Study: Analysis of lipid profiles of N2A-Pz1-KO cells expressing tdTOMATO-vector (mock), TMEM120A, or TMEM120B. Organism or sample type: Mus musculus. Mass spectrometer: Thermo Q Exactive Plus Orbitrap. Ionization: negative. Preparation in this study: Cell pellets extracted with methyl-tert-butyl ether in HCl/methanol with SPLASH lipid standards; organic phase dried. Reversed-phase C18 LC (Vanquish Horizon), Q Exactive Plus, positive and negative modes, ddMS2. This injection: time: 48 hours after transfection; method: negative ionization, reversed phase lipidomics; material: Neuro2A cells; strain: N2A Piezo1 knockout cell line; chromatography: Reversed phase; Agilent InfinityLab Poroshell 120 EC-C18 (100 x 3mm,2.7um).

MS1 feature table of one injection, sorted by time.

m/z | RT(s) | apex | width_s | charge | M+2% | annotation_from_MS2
678.6424 | 915 | 2.0e6 | 11 | 1 | 10 |
795.6321 | 915 | 2.1e6 | 10 | 1 | 18 |
735.6120 | 915 | 1.3e6 | 17 | 1 | 15 |
958.7527 | 916 | 2.2e6 | 16 | 1 | 22 | PC 44:1, C52H102NO8P [M+CH3COO]-
711.6155 | 919 | 1.1e6 | 12 | 1 | 12 |
984.7678 | 919 | 6.8e5 | 17 | 1 | - |
737.6311 | 920 | 1.9e6 | 11 | 1 | 14 |
505.4988 | 924 | 6.4e6 | 11 | 1 | 8 |
763.6485 | 925 | 7.8e5 | 12 | - | - |
619.6404 | 927 | 7.3e5 | 14 | 1 | 12 |
986.7836 | 932 | 8.5e5 | 18 | 1 | 24 | PC 46:1, C54H106NO8P [M+CH3COO]-
739.6468 | 934 | 2.0e6 | 11 | 1 | 14 |
765.6642 | 935 | 1.8e6 | 11 | 1 | 15 |
533.5300 | 939 | 1.3e6 | 11 | 1 | 9 |
1014.8142 | 948 | 6.9e5 | 18 | 1 | 21 |
767.6799 | 948 | 9.7e5 | 12 | 1 | 15 |
793.6951 | 952 | 7.1e5 | 11 | 1 | 14 |
965.8069 | 977 | 7.8e5 | 13 | 1 | 23 |
206.0071 | 989 | 1.0e6 | 48 | - | - |
265.1479 | 1003 | 1.1e6 | 45 | - | - |
206.0071 | 1009 | 1.1e6 | 13 | - | - |
206.0071 | 1026 | 1.3e6 | 23 | - | - |
265.0482 | 1049 | 1.7e6 | 329 | - | - |
343.0877 | 1049 | 7.5e5 | 413 | - | - |
206.0071 | 1053 | 1.9e6 | 32 | - | - |
206.0071 | 1067 | 1.4e6 | 6 | - | - |
265.1479 | 1087 | 1.1e6 | 44 | - | - |
206.0071 | 1101 | 1.2e6 | 3 | - | - |
206.0071 | 1103 | 1.2e6 | 3 | - | - |
206.0071 | 1113 | 1.3e6 | 13 | - | - |
265.1479 | 1127 | 1.1e6 | 37 | - | - |
206.0071 | 1129 | 1.3e6 | 13 | - | - |
265.1479 | 1136 | 1.0e6 | 9 | - | - |
206.0071 | 1147 | 1.3e6 | 14 | - | - |
265.1479 | 1149 | 1.0e6 | 18 | - | - |
287.9942 | 1159 | 6.7e5 | 189 | - | - |
206.0071 | 1161 | 1.3e6 | 10 | - | - |
265.1479 | 1161 | 1.0e6 | 5 | - | - |
265.1479 | 1165 | 1.0e6 | 9 | - | - |
206.0071 | 1171 | 1.3e6 | 4 | - | - |
206.0071 | 1179 | 1.4e6 | 10 | - | - |
203.0327 | 1180 | 4.5e6 | 387 | - | - |
206.0071 | 1194 | 1.3e6 | 10 | - | - |
365.2673 | 1197 | 7.9e5 | 369 | - | - |
337.2360 | 1201 | 8.6e5 | 387 | 1 | - | C18H34NaO4-
284.2676 | 1204 | 1.4e6 | 75 | - | - |
206.0070 | 1209 | 1.3e6 | 13 | - | - |
206.0071 | 1225 | 1.3e6 | 4 | - | - |
206.0071 | 1231 | 1.4e6 | 10 | - | - |
265.1479 | 1233 | 1.0e6 | 14 | - | - |
206.0071 | 1240 | 1.3e6 | 11 | - | - |
265.1479 | 1241 | 9.2e5 | 6 | - | - |
206.0071 | 1249 | 1.4e6 | 4 | - | - |
206.0071 | 1255 | 1.4e6 | 11 | - | - |
265.1479 | 1260 | 9.8e5 | 19 | - | - |
206.0071 | 1263 | 1.3e6 | 6 | - | - |
265.1479 | 1282 | 9.3e5 | 62 | - | - |
206.0071 | 1283 | 1.4e6 | 8 | - | - |
206.0071 | 1296 | 1.4e6 | 24 | - | - |
305.0231 | 1297 | 1.2e6 | 255 | - | - |
285.0356 | 1298 | 1.1e6 | 334 | - | - |
284.2676 | 1306 | 1.3e6 | 51 | 1 | - |
206.0071 | 1309 | 1.3e6 | 8 | - | - |
206.0071 | 1317 | 1.3e6 | 12 | - | - |
367.0387 | 1325 | 7.8e5 | 294 | - | - |
537.0164 | 1333 | 1.0e6 | 10 | 1 | 5 |
633.0355 | 1334 | 2.3e6 | 8 | 1 | 4 |
373.0105 | 1334 | 1.4e6 | 10 | 1 | 3 |
455.0136 | 1334 | 1.2e6 | 10 | 1 | 3 |
291.0075 | 1334 | 1.1e6 | 11 | 1 | - |
619.0201 | 1334 | 7.4e5 | 10 | 1 | - |
797.0438 | 1334 | 7.0e5 | 8 | 1 | 6 |
305.0231 | 1335 | 1.2e7 | 10 | 1 | 1 |
387.0261 | 1335 | 9.4e6 | 10 | 1 | 2 |
223.0201 | 1335 | 6.4e6 | 12 | 1 | 2 |
469.0292 | 1335 | 5.7e6 | 8 | 1 | 2 |
551.0319 | 1335 | 3.9e6 | 8 | 1 | 3 |
715.0396 | 1335 | 1.7e6 | 8 | 1 | 5 |
403.0001 | 1335 | 8.8e5 | 8 | 1 | 8 |
485.0031 | 1335 | 6.8e5 | 8 | 1 | 8 |
283.0286 | 1336 | 9.3e5 | 18 | 1 | 16 |
320.9970 | 1336 | 7.0e5 | 8 | - | - |
255.2332 | 1354 | 7.4e5 | 4 | - | - |
299.0062 | 1364 | 1.7e6 | 41 | - | - |
223.0204 | 1389 | 7.9e5 | 27 | - | - |
299.0062 | 1391 | 1.1e6 | 6 | - | - |
299.0062 | 1399 | 1.1e6 | 4 | - | - |
299.0062 | 1402 | 1.1e6 | 6 | - | - |
299.0062 | 1406 | 1.1e6 | 4 | - | - |
299.0062 | 1417 | 1.1e6 | 11 | - | - |
